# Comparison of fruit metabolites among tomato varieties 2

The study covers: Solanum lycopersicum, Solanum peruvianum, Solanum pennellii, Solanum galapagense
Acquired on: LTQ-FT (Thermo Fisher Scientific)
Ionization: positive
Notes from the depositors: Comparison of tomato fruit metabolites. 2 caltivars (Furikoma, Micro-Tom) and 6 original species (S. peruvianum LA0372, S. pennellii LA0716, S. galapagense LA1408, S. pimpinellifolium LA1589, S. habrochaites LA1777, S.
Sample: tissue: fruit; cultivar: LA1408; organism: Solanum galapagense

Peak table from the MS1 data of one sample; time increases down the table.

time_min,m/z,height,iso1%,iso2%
21.38,427.197,8.7e4,-,-
21.45,951.480,5.0e5,47,13
21.58,673.292,1.2e6,29,-
21.58,319.139,3.1e5,-,-
21.58,354.176,1.9e5,-,-
21.58,690.320,1.8e5,-,-
21.61,380.033,1.2e5,-,-
21.64,376.038,4.0e5,14,99
21.64,695.294,3.5e5,33,-
21.68,841.352,1.2e5,-,-
21.68,757.439,8.9e4,-,-
21.71,235.181,3.7e5,13,-
21.92,1032.541,1.0e5,-,-
22.02,935.487,1.9e5,45,-
22.05,378.036,3.9e5,2,2
22.05,1092.562,3.0e5,53,17
22.05,546.784,2.2e5,58,-
22.05,636.412,2.1e5,30,-
22.08,235.181,3.3e5,-,-
22.08,300.123,2.9e5,17,-
22.15,142.098,8.9e4,-,-
22.18,235.181,3.7e5,-,-
22.21,1197.596,5.4e5,65,17
22.21,599.301,2.5e5,58,-
22.21,1213.594,2.2e5,51,-
22.21,1197.548,8.9e4,65,24
22.25,1034.560,7.9e5,53,17
22.25,517.782,4.9e5,53,-
22.25,578.407,4.8e5,40,-
22.25,741.446,3.4e5,40,7
22.25,457.157,1.4e5,19,-
22.25,526.295,1.3e5,49,-
22.25,142.098,8.5e4,-,-
22.31,1092.563,1.4e5,56,-
22.31,546.784,1.1e5,51,-
22.31,636.412,1.1e5,-,-
22.37,378.035,3.9e5,-,-
22.37,235.181,3.6e5,-,-
22.41,435.129,2.7e5,-,-
22.44,235.180,3.6e5,-,-
22.55,330.134,1.5e5,19,-
22.58,447.128,1.6e5,-,-
22.62,235.181,3.4e5,-,-
22.73,1181.596,4.9e5,60,20
22.76,969.399,9.6e4,46,-
22.87,380.033,1.1e5,-,-
22.90,342.133,1.1e6,19,-
22.93,610.285,1.3e5,-,-
22.99,380.033,1.1e5,-,-
23.02,1048.571,4.0e5,54,16
23.02,1106.540,2.8e5,55,16
23.02,592.421,2.7e5,31,-
23.02,524.789,2.3e5,55,-
23.02,553.773,2.1e5,50,-
23.02,650.391,1.9e5,31,-
23.05,376.038,3.9e5,-,-
23.05,235.181,3.7e5,15,-
23.05,810.416,2.2e5,91,-
23.08,609.281,4.0e5,-,-
23.08,380.032,1.2e5,17,-
23.14,679.298,2.8e5,30,-
23.14,142.098,8.8e4,-,-
23.17,1092.736,3.8e5,-,-
23.20,1092.987,1.5e6,-,-
23.20,1094.497,2.9e5,-,-
23.23,1093.541,9.0e4,-,-
23.26,1093.752,2.7e6,7,-
23.26,1093.008,2.3e6,149,-
23.26,1093.225,9.6e5,-,-
23.26,1092.759,7.3e5,-,-
23.26,1094.510,4.0e5,-,-
23.26,1456.686,1.1e5,209,-
23.26,1457.573,8.9e4,-,-
23.29,142.098,1.1e5,-,-
23.32,376.040,3.6e5,-,-
23.32,609.288,2.9e5,-,-
23.32,1135.786,2.6e5,-,-
23.32,810.427,1.7e5,85,-
23.35,235.181,3.6e5,-,-
23.35,1107.261,2.8e5,-,-
23.38,1107.499,4.9e5,19,-
23.38,435.130,2.5e5,21,-
23.41,1107.247,2.8e5,89,-
23.43,1192.301,9.6e4,115,-
23.46,679.297,2.4e6,36,6
23.46,679.284,3.1e5,35,-
23.46,1192.552,1.1e5,73,-
23.51,457.208,1.1e5,-,-
23.53,521.130,2.0e5,20,-
23.53,142.098,8.8e4,-,-
23.56,1164.039,9.8e5,78,-
23.56,1163.790,6.4e5,150,-
23.56,1163.541,2.2e5,-,-
23.56,931.635,1.4e5,-,-
23.56,931.834,8.9e4,-,-
23.59,235.181,3.7e5,-,-
23.59,931.434,1.3e5,-,-
23.59,931.233,1.0e5,29,-
23.62,142.098,8.8e4,-,-
23.76,235.180,3.5e5,-,-
23.79,551.139,1.9e5,23,-
23.93,677.281,1.3e5,34,-
23.96,235.181,3.3e5,-,-
24.63,235.180,3.6e5,14,-
24.83,807.343,3.2e5,41,8
25.02,224.186,1.5e5,11,-
25.02,207.159,8.6e4,-,-
25.12,235.181,3.4e5,-,-
25.18,807.343,1.5e6,41,10
25.18,376.039,3.9e5,-,-
25.31,235.180,3.4e5,15,-
25.63,235.180,3.4e5,15,-
25.66,619.207,1.4e5,24,-
25.66,965.457,1.0e5,47,13
25.77,284.128,8.8e4,-,-
25.87,235.180,3.8e5,-,-
25.87,810.915,2.1e5,-,-
25.90,380.033,1.2e5,-,-
26.15,235.180,3.4e5,-,-
26.15,314.138,9.8e4,26,-
26.38,235.181,3.5e5,16,-
26.42,541.263,1.4e5,26,-
26.42,811.416,8.8e4,-,-
26.49,235.180,3.4e5,16,-
26.81,235.180,3.6e5,14,-
27.03,235.181,3.0e5,-,-
27.38,235.180,3.3e5,16,-
27.55,235.180,3.6e5,14,-
27.69,235.180,3.5e5,-,-
28.01,609.280,5.1e5,34,-
28.01,235.180,3.7e5,15,-
28.12,235.181,3.3e5,-,-
28.20,273.070,1.0e5,-,-
28.31,273.075,1.7e7,12,1
28.34,273.077,1.0e6,-,-
28.45,274.079,5.1e5,-,-
28.50,235.180,3.1e5,-,-
28.56,273.076,7.2e5,-,-
28.68,273.076,1.7e5,-,-
28.74,303.086,1.6e5,14,-
28.93,235.180,3.9e5,-,-
28.96,380.032,1.4e5,17,-
29.18,273.076,3.7e5,16,-
29.24,235.180,3.8e5,-,-
29.24,273.075,3.3e5,18,-
29.30,273.076,8.5e4,-,-
29.43,235.181,3.5e5,-,-
29.54,235.180,4.0e5,-,-
29.57,303.086,3.3e5,18,-
29.60,303.086,3.9e5,15,-
29.86,235.180,3.9e5,-,-
30.01,235.181,3.9e5,14,-
30.12,235.181,4.0e5,14,-
30.36,316.284,4.2e5,17,-
30.62,235.180,4.5e5,12,-
30.62,380.032,1.5e5,-,-
30.91,235.181,4.0e5,-,-
31.19,235.181,4.2e5,-,-
31.26,235.180,4.3e5,-,-
31.32,609.271,8.4e4,-,-
31.48,318.300,6.2e5,15,-
31.48,235.180,4.1e5,-,-
31.59,235.180,4.9e5,-,-
31.76,380.032,1.5e5,-,-
31.93,609.270,9.5e4,-,-
32.03,380.032,1.6e5,15,11
32.26,380.032,1.5e5,-,-
32.56,235.180,4.7e5,-,-
32.72,235.180,4.6e5,-,-
33.00,235.180,4.7e5,-,-
33.00,228.196,8.6e4,-,-
33.03,379.038,8.1e4,-,-
33.06,235.181,5.0e5,-,-
33.06,380.032,1.6e5,13,-
33.06,609.270,1.0e5,-,-
33.06,377.041,9.1e4,-,-
33.47,235.180,5.2e5,1,-
33.47,380.032,1.7e5,15,12
33.47,811.418,1.0e5,-,-
33.69,376.039,5.2e5,-,-
33.82,810.917,2.5e5,-,-
33.86,540.947,8.3e4,-,-
33.98,235.180,5.3e5,-,-
33.98,249.206,2.7e5,11,-
34.04,327.337,1.4e5,23,-
34.06,810.415,2.9e5,-,-
34.06,380.032,1.6e5,-,-
34.09,266.233,4.7e5,13,-
34.09,387.180,8.4e4,19,-
34.12,271.188,8.3e4,-,-
34.14,266.232,4.8e5,-,-
34.14,249.206,4.1e5,13,-
34.17,376.039,5.1e5,-,-
34.20,249.206,3.4e5,-,-
34.26,235.180,4.7e5,14,-
34.26,609.270,9.1e4,-,-
34.29,266.233,2.2e5,-,-
34.48,253.085,5.0e6,16,1
34.48,505.164,7.1e5,32,6
34.56,254.089,5.5e5,-,-
